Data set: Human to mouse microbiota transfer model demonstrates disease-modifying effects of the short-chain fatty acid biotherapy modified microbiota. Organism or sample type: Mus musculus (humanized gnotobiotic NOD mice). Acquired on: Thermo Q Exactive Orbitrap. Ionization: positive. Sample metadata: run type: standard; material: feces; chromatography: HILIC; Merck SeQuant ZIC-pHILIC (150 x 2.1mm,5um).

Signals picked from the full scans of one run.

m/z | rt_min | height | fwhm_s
270.8957 | 13.35 | 1.1e5 | 35
1136.7405 | 13.35 | 1.0e5 | 22
174.1858 | 13.36 | 4.7e5 | 38
212.0621 | 13.36 | 3.6e5 | 18
758.8215 | 13.36 | 1.5e5 | 31
88.0755 | 13.38 | 2.3e5 | 9
128.9438 | 13.38 | 1.1e5 | 8
235.6893 | 13.38 | 1.1e5 | 45
816.7822 | 13.38 | 1.1e5 | 16
227.1525 | 13.38 | 9.7e4 | 7
592.8307 | 13.39 | 1.4e5 | 12
210.1497 | 13.39 | 1.3e5 | 96
530.8284 | 13.39 | 1.1e5 | 12
766.8059 | 13.39 | 1.1e5 | 15
640.8330 | 13.39 | 1.0e5 | 43
221.1149 | 13.41 | 1.7e5 | 19
127.0868 | 13.41 | 9.8e4 | 22
302.8998 | 13.41 | 9.6e4 | 7
676.8116 | 13.43 | 1.2e5 | 36
630.7752 | 13.43 | 1.0e5 | 15
663.8487 | 13.44 | 1.5e5 | 28
396.8687 | 13.44 | 1.0e5 | 20
621.8566 | 13.47 | 1.1e5 | 35
340.2944 | 13.49 | 1.5e5 | 10
240.1428 | 13.49 | 1.1e5 | 22
608.7952 | 13.49 | 1.0e5 | 26
536.8394 | 13.49 | 9.1e4 | 15
862.8126 | 13.50 | 9.8e4 | 6
356.8564 | 13.52 | 1.0e5 | 63
88.0756 | 13.54 | 2.1e5 | 21
313.1762 | 13.54 | 1.2e5 | 74
373.2585 | 13.54 | 9.4e4 | 23
819.7847 | 13.55 | 1.0e5 | 10
240.1321 | 13.55 | 9.7e4 | 12
651.8255 | 13.55 | 9.7e4 | 7
212.0679 | 13.57 | 3.0e5 | 15
340.2041 | 13.57 | 1.6e5 | 17
735.8059 | 13.57 | 1.3e5 | 14
453.4101 | 13.57 | 1.2e5 | 7
590.8569 | 13.57 | 1.0e5 | 20
212.0789 | 13.58 | 3.4e5 | 6
227.1993 | 13.58 | 1.3e5 | 7
340.2262 | 13.60 | 2.5e5 | 15
258.0954 | 13.60 | 2.3e5 | 11
643.8393 | 13.60 | 1.1e5 | 23
732.7991 | 13.62 | 1.4e5 | 16
614.8102 | 13.62 | 9.0e4 | 31
212.1122 | 13.63 | 4.8e5 | 40
564.8343 | 13.63 | 1.5e5 | 88
118.0501 | 13.63 | 1.0e5 | 107
294.8737 | 13.63 | 9.9e4 | 52
365.2071 | 13.65 | 1.1e5 | 33
147.1131 | 13.65 | 9.2e4 | 40
252.1447 | 13.66 | 4.5e5 | 18
713.8224 | 13.66 | 1.3e5 | 14
900.7621 | 13.66 | 9.8e4 | 30
233.0429 | 13.68 | 2.0e5 | 14
1052.7603 | 13.68 | 1.0e5 | 7
285.7430 | 13.68 | 9.6e4 | 4
530.8279 | 13.70 | 1.0e5 | 7
357.2833 | 13.70 | 9.5e4 | 46
212.1347 | 13.71 | 2.8e5 | 11
332.5622 | 13.73 | 2.3e5 | 14
182.1181 | 13.73 | 1.2e5 | 39
682.8218 | 13.73 | 1.1e5 | 23
493.8124 | 13.73 | 1.0e5 | 11
794.7998 | 13.73 | 9.0e4 | 11
340.2943 | 13.74 | 1.5e5 | 7
705.8398 | 13.74 | 1.0e5 | 4
157.0976 | 13.74 | 9.5e4 | 52
168.0770 | 13.76 | 4.5e5 | 15
816.7820 | 13.76 | 1.2e5 | 30
664.1168 | 13.76 | 1.1e5 | 13
331.9418 | 13.78 | 6.5e5 | 21
648.8173 | 13.78 | 1.6e5 | 111
754.7825 | 13.78 | 9.5e4 | 13
252.1586 | 13.78 | 9.2e4 | 48
710.8167 | 13.79 | 1.1e5 | 37
130.1342 | 13.79 | 1.1e5 | 131
485.8289 | 13.79 | 9.6e4 | 11
128.9437 | 13.79 | 9.6e4 | 26
261.1214 | 13.79 | 9.1e4 | 21
766.8047 | 13.81 | 1.2e5 | 13
161.0918 | 13.82 | 1.6e5 | 5
601.8470 | 13.82 | 1.1e5 | 10
453.2783 | 13.84 | 1.5e5 | 26
498.3422 | 13.84 | 1.1e5 | 17
158.0968 | 13.84 | 1.0e5 | 38
212.1233 | 13.87 | 2.6e5 | 29
340.3157 | 13.87 | 1.5e5 | 19
270.8957 | 13.87 | 9.4e4 | 18
158.1179 | 13.87 | 9.1e4 | 52
212.1122 | 13.89 | 3.5e5 | 5
88.0756 | 13.89 | 2.2e5 | 14
212.0611 | 13.89 | 2.0e5 | 6
454.8461 | 13.89 | 1.0e5 | 20
180.1030 | 13.89 | 1.0e5 | 24
157.1703 | 13.90 | 4.8e5 | 64
212.1295 | 13.90 | 3.8e5 | 9
340.3290 | 13.90 | 2.5e5 | 18
